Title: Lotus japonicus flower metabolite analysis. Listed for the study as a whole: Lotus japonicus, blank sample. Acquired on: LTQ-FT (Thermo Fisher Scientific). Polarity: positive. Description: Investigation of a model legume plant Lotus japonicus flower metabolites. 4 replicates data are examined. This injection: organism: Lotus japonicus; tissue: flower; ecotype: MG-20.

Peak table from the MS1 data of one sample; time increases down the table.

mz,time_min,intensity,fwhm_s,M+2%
708.255,6.82,1.9e4,6,-
249.205,6.82,1.4e4,14,-
547.235,6.82,1.1e4,7,-
382.083,6.82,6.4e3,10,-
266.232,6.83,1.4e4,20,-
724.199,6.83,1.4e4,10,-
754.261,6.83,1.1e4,6,-
1294.455,6.85,1.4e4,9,-
973.265,6.85,7.2e3,5,-
360.160,6.85,3.1e3,5,-
631.148,6.87,2.0e4,7,-
593.192,6.87,1.3e4,7,-
615.174,6.87,1.2e4,8,-
614.250,6.87,1.1e4,6,-
1221.992,6.87,5.8e3,10,-
864.318,6.88,1.7e4,8,-
903.249,6.88,1.4e4,7,-
1202.405,6.88,6.4e3,5,-
294.260,6.88,3.3e3,29,-
741.197,6.90,7.7e3,8,-
571.234,6.91,9.7e3,6,-
543.132,6.91,8.3e3,7,-
561.134,6.91,5.5e3,5,-
252.216,6.91,4.8e3,10,-
249.206,6.93,1.7e4,15,-
1045.410,6.93,7.7e3,6,-
666.175,6.93,5.8e3,5,-
609.190,6.93,5.1e3,6,-
1027.381,6.95,1.7e4,9,-
242.087,6.95,7.7e3,8,-
1121.999,6.95,6.2e3,17,-
588.261,6.96,9.8e3,6,-
1065.336,6.96,5.4e3,6,-
593.216,6.96,5.1e3,5,-
1049.362,6.96,4.4e3,5,-
770.153,6.98,1.3e4,6,-
335.063,7.00,7.1e3,6,-
677.180,7.00,5.6e3,5,-
428.037,7.01,1.8e4,8,-
684.256,7.03,1.7e4,14,-
584.203,7.03,9.5e3,12,-
263.016,7.03,6.2e3,7,-
491.180,7.03,4.9e3,7,-
589.159,7.03,4.7e3,5,-
471.096,7.03,4.2e3,4,-
242.087,7.05,1.1e4,10,-
228.107,7.06,1.1e4,4,-
511.106,7.06,8.3e3,7,-
391.284,7.06,4.6e3,23,-
490.167,7.06,2.8e3,12,-
606.084,7.08,8.9e3,9,-
242.087,7.08,8.7e3,10,-
473.081,7.08,8.6e3,10,-
457.116,7.08,8.4e3,9,-
495.132,7.08,4.8e3,8,-
443.137,7.11,1.7e4,6,-
459.102,7.11,1.3e4,7,-
266.232,7.11,1.1e4,12,-
613.159,7.11,6.5e3,5,-
249.037,7.11,5.8e3,6,-
629.133,7.13,8.8e3,11,-
428.037,7.14,5.5e3,8,-
360.145,7.14,3.4e3,8,-
249.206,7.16,1.7e4,12,-
742.261,7.16,1.1e4,8,-
294.263,7.19,1.8e4,29,-
445.193,7.21,1.1e4,6,-
1094.360,7.22,8.4e3,7,-
489.112,7.24,8.1e3,4,-
1121.996,7.24,3.8e3,7,-
846.308,7.27,1.1e4,4,-
212.112,7.29,5.2e3,6,-
217.118,7.31,1.9e4,4,-
932.307,7.31,1.9e4,4,-
212.112,7.31,1.6e4,6,-
223.419,7.31,7.5e3,12,-
270.118,7.32,1.8e4,5,-
492.192,7.34,1.5e4,6,-
300.128,7.34,1.0e4,5,-
667.168,7.35,1.8e4,5,-
340.119,7.35,1.5e4,6,-
361.053,7.35,9.4e3,5,-
683.143,7.35,6.3e3,6,-
440.176,7.41,1.5e4,7,-
724.287,7.43,4.8e3,7,-
366.285,7.45,8.5e3,9,-
312.165,7.45,3.4e3,9,-
386.202,7.46,3.0e3,6,-
1321.985,7.48,5.3e3,10,-
456.171,7.48,3.1e3,7,-
1022.002,7.48,3.0e3,34,-
310.113,7.50,3.7e3,9,-
356.118,7.50,2.9e3,11,-
249.205,7.51,1.5e4,25,-
252.216,7.55,2.9e3,9,-
360.150,7.60,6.9e3,39,-
306.997,7.60,3.5e3,14,-
252.216,7.60,3.1e3,8,-
441.019,7.62,1.1e4,12,-
238.091,7.62,3.7e3,8,-
266.230,7.65,2.8e3,47,-
266.232,7.66,1.3e4,59,-
238.092,7.68,6.4e3,8,-
295.267,7.73,3.2e3,20,-
252.216,7.77,4.7e3,10,-
223.422,7.77,3.1e3,26,-
501.076,7.79,4.3e3,23,-
224.185,7.79,2.6e3,22,-
250.209,7.80,3.4e3,15,-
436.342,7.82,4.2e3,31,-
294.263,7.84,1.9e4,56,-
482.107,7.84,8.8e3,61,-
228.134,7.86,3.5e3,13,-
463.000,7.87,2.3e3,23,-
295.267,7.98,3.2e3,6,-
340.124,8.01,6.1e3,23,-
662.214,8.05,3.1e3,31,-
252.216,8.08,3.6e3,23,-
224.185,8.10,2.6e3,23,-
295.267,8.12,2.9e3,27,-
436.342,8.12,2.4e3,10,-
249.205,8.14,1.3e4,55,-
201.122,8.15,3.0e3,8,-
266.232,8.26,1.3e4,56,-
1121.997,8.26,4.3e3,72,-
201.123,8.27,7.5e3,10,-
1022.001,8.27,2.5e3,14,-
201.123,8.38,9.7e3,27,-
308.089,8.48,2.5e3,7,-
401.239,8.50,8.2e3,18,-
295.267,8.52,2.7e3,4,-
252.216,8.53,3.1e3,5,-
207.158,8.57,2.6e3,21,-
201.124,8.59,4.2e3,6,-
308.091,8.64,8.0e3,7,-
295.267,8.67,2.3e3,11,-
252.216,8.69,4.2e3,23,-
249.205,8.71,1.3e4,8,-
436.342,8.73,4.0e3,41,-
1022.002,8.80,3.0e3,23,-
308.091,8.82,1.9e4,5,-
249.205,8.96,1.2e4,39,-
330.073,8.97,6.1e3,23,-
346.046,8.97,3.6e3,17,-
744.082,9.01,5.4e3,8,-
295.267,9.01,3.3e3,40,-
615.175,9.03,1.9e4,16,-
252.217,9.03,3.6e3,16,-
392.043,9.03,2.8e3,27,-
308.087,9.04,9.3e3,13,-
637.157,9.04,4.3e3,15,-
653.122,9.06,5.9e3,12,-
201.123,9.06,4.2e3,22,-
322.295,9.06,2.4e3,10,-
310.086,9.11,2.5e3,14,-
310.086,9.18,2.3e3,15,-
252.216,9.27,4.0e3,15,-
252.216,9.33,4.3e3,8,-
308.094,9.33,2.5e3,10,-
266.232,9.34,1.0e4,36,-
249.205,9.42,1.2e4,5,-
271.187,9.42,2.8e3,34,-
267.235,9.42,2.5e3,49,-
224.185,9.53,2.3e3,17,-
294.263,9.54,1.9e4,55,-
249.205,9.58,1.1e4,19,-
629.190,9.58,3.8e3,11,-
624.234,9.60,1.8e4,12,-
436.342,9.60,4.3e3,32,-
201.122,9.73,6.8e3,6,-
201.124,9.75,1.3e4,5,-
401.233,9.75,6.3e3,4,-
223.424,9.76,4.8e3,10,-
1221.990,9.76,3.8e3,9,-
371.113,9.78,9.3e3,5,-
637.157,9.79,2.0e4,4,-
669.094,9.79,6.1e3,4,-
310.086,9.79,6.0e3,4,-
346.047,9.81,4.7e3,7,-
252.216,9.81,4.2e3,11,-
330.073,9.83,8.2e3,5,-
250.209,9.85,2.9e3,11,-
207.158,9.86,2.6e3,13,-
224.185,9.88,2.5e3,9,-
295.267,9.90,2.9e3,15,-
294.263,9.95,1.9e4,21,-
252.216,9.95,4.3e3,26,-
482.098,9.97,2.9e3,8,-
504.089,9.99,2.6e3,9,-
381.132,10.00,5.2e3,29,-
436.342,10.00,4.2e3,29,-
686.098,10.04,6.3e3,10,-
332.562,10.06,4.8e3,12,-
256.139,10.08,2.5e3,16,-
650.213,10.11,2.3e3,21,-
613.159,10.22,4.0e3,17,-
249.205,10.29,1.2e4,82,-
256.139,10.33,7.2e3,10,-
210.059,10.38,6.6e3,6,-
453.121,10.38,3.1e3,8,-
1321.986,10.38,2.6e3,28,-
215.016,10.38,2.6e3,5,-
437.973,10.39,3.2e3,6,-
409.019,10.41,5.5e3,10,-
823.033,10.44,5.7e3,15,-
407.036,10.44,4.1e3,31,-
391.284,10.46,4.9e3,40,-
385.061,10.46,4.2e3,11,-
978.168,10.46,4.0e3,5,-
621.052,10.46,4.0e3,32,-
1001.142,10.46,3.2e3,15,-
230.990,10.46,2.6e3,33,-
786.141,10.48,1.2e4,10,-
500.048,10.48,7.9e3,9,-
215.016,10.48,4.8e3,19,-
807.079,10.48,3.5e3,29,-
404.034,10.49,7.5e3,13,-
402.081,10.49,5.4e3,10,-
596.062,10.49,5.3e3,8,-
408.046,10.49,4.1e3,33,-
403.091,10.51,5.6e3,15,-
631.007,10.53,1.3e4,13,-
358.133,10.53,4.3e3,9,-
638.079,10.53,3.9e3,7,-
1037.034,10.53,3.9e3,32,-
223.425,10.56,2.5e3,9,-
256.138,10.59,9.5e3,14,-
266.232,10.59,8.5e3,14,-
450.158,10.59,3.0e3,11,-
358.134,10.61,3.8e3,7,-
453.121,10.61,3.6e3,15,-
661.113,10.63,9.4e3,9,-
428.176,10.64,7.6e3,26,-
448.166,10.64,4.7e3,11,-
404.034,10.73,6.7e3,6,-
786.141,10.74,1.0e4,10,-
210.059,10.74,9.9e3,10,-
1170.195,10.74,5.8e3,6,-
402.081,10.74,5.3e3,8,-
999.088,10.74,3.9e3,16,-
500.048,10.76,6.8e3,6,-
823.033,10.76,5.3e3,7,-
381.132,10.78,1.2e4,11,-
438.980,10.78,9.4e3,35,-
215.016,10.78,5.9e3,14,-
423.017,10.78,4.7e3,19,-
224.185,10.79,2.8e3,14,-
429.025,10.81,4.0e3,8,-
215.016,10.81,2.9e3,16,-
829.043,10.84,7.6e3,15,-
637.017,10.84,4.3e3,14,-
617.039,10.84,3.2e3,5,-
266.232,10.86,1.0e4,35,-
423.008,10.87,7.5e3,24,-
1001.140,10.89,3.3e3,11,-
355.171,10.96,3.6e3,5,-
252.216,10.98,3.6e3,29,-
355.171,11.04,3.3e3,14,-
307.083,11.12,3.8e3,19,-
327.139,11.12,2.3e3,23,-
358.134,11.18,3.8e3,12,-
249.205,11.20,9.8e3,12,-
613.159,11.24,1.1e4,36,-
252.216,11.24,3.9e3,14,-
436.342,11.29,4.5e3,75,-
650.214,11.36,4.3e3,16,-
450.158,11.38,8.2e3,11,-
307.083,11.40,4.0e3,18,-
428.169,11.40,3.2e3,10,-
328.123,11.42,2.8e3,18,-
328.124,11.44,3.2e3,10,-
266.232,11.46,1.0e4,19,-
332.133,11.48,3.9e3,6,-
332.095,11.52,3.4e3,10,-
294.263,11.54,1.6e4,12,-
332.134,11.54,4.4e3,9,-
355.171,11.54,2.9e3,12,-
327.139,11.55,4.8e3,12,-
252.216,11.67,3.8e3,8,-
281.134,11.68,2.3e3,17,-
295.267,11.70,3.5e3,19,-
266.232,11.72,1.0e4,42,-
328.124,11.74,4.5e3,9,-
252.216,11.78,4.5e3,13,-
782.256,11.83,4.0e3,7,-
294.263,11.85,1.6e4,23,-
284.134,11.87,3.4e3,22,-
224.185,11.87,2.6e3,6,-
360.053,11.87,2.5e3,10,-
295.267,11.92,2.9e3,15,-
344.088,11.98,5.8e3,13,-
252.217,11.99,3.3e3,8,-
307.082,11.99,3.0e3,23,-
249.205,12.01,1.2e4,54,-
635.141,12.01,2.6e3,4,-
281.134,12.02,6.6e3,21,-
307.083,12.04,5.1e3,10,-
934.258,12.08,6.2e3,10,-
323.104,12.09,2.4e3,9,-
652.230,12.11,4.6e3,6,-
1321.987,12.11,3.0e3,15,-
491.142,12.13,7.2e3,10,-
654.160,12.14,1.1e4,13,-
1002.252,12.14,4.6e3,5,-
507.107,12.16,1.4e4,14,-
964.304,12.16,1.2e4,7,-
681.153,12.16,1.1e4,9,-
665.188,12.16,8.8e3,7,-
318.098,12.16,4.3e3,9,-
817.221,12.18,4.6e3,8,-
523.079,12.19,6.3e3,14,-
295.110,12.22,1.6e4,13,-
280.157,12.24,1.2e4,9,-
312.140,12.24,3.9e3,14,-
491.142,12.24,3.3e3,7,-
426.208,12.26,6.4e3,7,-
428.176,12.26,4.0e3,6,-
349.033,12.27,5.9e3,12,-
496.086,12.27,5.4e3,7,-
559.270,12.27,2.9e3,6,-
317.091,12.29,1.2e4,16,-
333.060,12.29,7.0e3,14,-
896.322,12.29,4.4e3,7,-
643.176,12.29,3.8e3,10,-
481.117,12.31,1.2e4,11,-
333.069,12.32,7.2e3,15,-
339.077,12.32,2.7e3,7,-
380.300,12.34,9.6e3,10,-
464.155,12.34,3.6e3,4,-
333.061,12.36,5.7e3,7,-
481.098,12.38,7.1e3,5,-
482.081,12.43,8.6e3,5,-
294.263,12.43,6.3e3,15,-
482.107,12.46,2.6e3,10,-
335.028,12.48,4.1e3,4,-
266.232,12.50,8.8e3,7,-
351.000,12.50,4.2e3,10,-
817.086,12.50,3.7e3,24,-
669.049,12.50,2.4e3,6,-
505.048,12.51,5.8e3,12,-
506.109,12.51,5.6e3,24,-
392.027,12.51,3.4e3,24,-
631.103,12.53,1.1e4,24,-
314.107,12.55,4.6e3,6,-
1321.986,12.55,2.6e3,10,-
436.342,12.55,2.6e3,16,-
316.054,12.55,2.5e3,8,-
250.209,12.57,2.3e3,10,-
650.214,12.60,5.4e3,16,-
601.129,12.60,3.1e3,8,-
499.038,12.60,3.0e3,22,-
402.161,12.62,3.0e3,18,-
284.133,12.63,1.7e4,8,-
486.103,12.63,3.1e3,13,-
787.212,12.63,2.9e3,6,-
289.089,12.65,3.7e3,11,-
284.131,12.65,3.3e3,10,-
782.256,12.67,1.7e4,10,-
410.140,12.67,1.3e4,9,-
579.098,12.67,6.6e3,10,-
245.077,12.67,5.0e3,7,-
319.063,12.67,2.7e3,10,-
410.134,12.67,2.4e3,15,-
314.108,12.68,7.8e3,13,-
245.076,12.68,4.3e3,12,-
316.055,12.68,3.6e3,10,-
610.183,12.68,2.4e3,12,-
344.155,12.70,1.7e4,9,-
362.148,12.70,1.3e4,9,-
727.135,12.70,7.0e3,19,-
349.110,12.70,4.3e3,7,-
344.151,12.70,3.2e3,9,-
661.150,12.70,2.7e3,15,-
351.001,12.72,5.0e3,16,-
367.103,12.72,3.2e3,9,-
314.144,12.74,8.3e3,9,-
483.056,12.74,7.2e3,26,-
304.150,12.74,3.2e3,4,-
784.273,12.75,3.3e3,11,-
632.106,12.75,2.4e3,14,-
653.085,12.79,4.6e3,7,-
294.263,12.81,8.8e3,7,-
414.228,12.82,3.3e3,7,-
669.050,12.82,2.7e3,17,-
685.022,12.82,2.6e3,6,-
522.076,12.82,2.3e3,9,-
249.205,12.84,1.1e4,64,-
294.263,12.88,1.1e4,10,-
252.216,12.88,2.4e3,5,-
453.055,12.90,4.9e3,5,-
224.185,12.90,2.5e3,13,-
385.129,12.91,9.2e3,7,-
423.044,12.91,3.3e3,10,-
1221.992,12.96,3.4e3,21,-
646.255,12.98,8.5e3,11,-
393.034,12.98,2.5e3,8,-
380.301,13.00,7.4e3,10,-
387.218,13.00,3.0e3,10,-
818.292,13.02,4.7e3,8,-
522.379,13.02,4.0e3,10,-
